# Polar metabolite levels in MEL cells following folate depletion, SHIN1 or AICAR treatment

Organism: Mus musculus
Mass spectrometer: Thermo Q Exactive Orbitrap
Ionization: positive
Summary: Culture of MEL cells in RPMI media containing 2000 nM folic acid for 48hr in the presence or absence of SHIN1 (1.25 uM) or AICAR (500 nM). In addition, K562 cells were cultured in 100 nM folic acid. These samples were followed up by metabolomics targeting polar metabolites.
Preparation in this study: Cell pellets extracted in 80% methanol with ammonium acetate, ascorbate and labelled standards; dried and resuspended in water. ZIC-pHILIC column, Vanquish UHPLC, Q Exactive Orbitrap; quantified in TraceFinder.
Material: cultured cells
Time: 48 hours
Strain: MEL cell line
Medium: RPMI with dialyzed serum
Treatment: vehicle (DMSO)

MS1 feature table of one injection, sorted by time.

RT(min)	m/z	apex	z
8.18	215.056	3.3e5	-
8.18	100.112	3.3e5	-
8.18	199.624	3.3e5	-
8.18	193.083	3.0e5	-
8.18	197.006	2.8e5	-
8.18	592.996	2.8e5	-
8.18	187.035	2.7e5	-
8.18	75.027	2.5e5	-
8.18	575.969	2.4e5	-
8.18	224.040	2.3e5	-
8.18	258.045	2.2e5	-
8.20	383.156	5.1e5	-
8.22	173.067	1.7e6	-
8.22	77.028	1.5e6	-
8.22	171.070	1.4e6	-
8.22	174.071	1.3e6	-
8.22	78.037	1.1e6	-
8.22	107.066	1.0e6	-
8.22	244.129	8.2e5	-
8.22	153.040	7.3e5	-
8.22	173.074	6.8e5	-
8.22	123.056	5.3e5	-
8.22	173.059	4.4e5	-
8.22	74.024	4.3e5	-
8.22	336.074	3.8e5	-
8.22	333.030	2.8e5	-
8.22	318.130	2.4e5	-
8.22	124.087	2.3e5	-
8.22	136.033	2.2e5	-
8.26	172.076	1.4e6	-
8.26	225.049	1.3e6	-
8.26	301.067	7.6e5	1
8.26	156.040	7.3e5	-
8.26	139.119	4.0e5	-
8.26	172.008	4.0e5	-
8.26	256.046	2.5e5	-
8.26	172.052	2.2e5	-
8.29	121.040	5.4e5	-
8.29	236.150	4.2e5	-
8.29	181.009	3.9e5	-
8.29	203.056	3.8e5	-
8.29	308.099	3.2e5	-
8.29	346.094	2.3e5	-
8.29	732.554	2.1e5	-
8.31	347.089	9.1e5	1
8.31	365.099	4.5e5	1
8.33	352.088	6.8e5	1
8.33	216.051	6.3e5	-
8.33	292.067	5.3e5	-
8.33	139.050	5.0e5	-
8.33	199.072	4.8e5	-
8.33	291.119	3.9e5	-
8.33	204.064	3.7e5	-
8.33	260.077	3.5e5	-
8.33	291.083	3.2e5	-
8.33	761.589	3.2e5	-
8.33	213.016	2.9e5	-
8.33	226.093	2.7e5	-
8.33	149.035	2.6e5	-
8.33	212.104	2.4e5	-
8.35	369.114	1.5e6	-
8.37	180.087	1.8e6	-
8.37	232.082	1.7e6	-
8.37	162.076	1.7e6	-
8.37	150.076	1.3e6	-
8.37	177.088	1.3e6	-
8.37	189.037	9.4e5	-
8.37	248.077	7.0e5	-
8.37	174.076	5.7e5	-
8.37	321.093	5.0e5	1
8.37	168.077	3.9e5	-
8.37	134.045	2.7e5	-
8.37	161.056	2.3e5	-
8.37	335.081	2.2e5	-
8.37	213.095	2.1e5	-
8.39	299.088	3.0e5	-
8.41	119.034	1.7e6	-
8.41	311.029	1.3e6	1
8.41	88.039	9.4e5	-
8.41	173.021	9.3e5	-
8.41	458.132	6.4e5	1
8.41	424.122	5.5e5	-
8.41	186.076	5.0e5	-
8.41	413.063	5.0e5	1
8.41	263.088	4.1e5	-
8.41	271.056	3.8e5	-
8.41	98.984	3.6e5	-
8.41	223.027	3.5e5	-
8.41	334.983	3.5e5	-
8.41	284.098	3.4e5	-
8.41	227.103	3.2e5	-
8.41	235.030	3.2e5	-
8.41	132.102	3.0e5	-
8.41	347.073	3.0e5	-
8.41	271.093	2.9e5	-
8.41	270.082	2.9e5	-
8.41	326.089	2.8e5	-
8.41	174.088	2.8e5	-
8.41	167.082	2.5e5	-
8.41	329.098	2.4e5	-
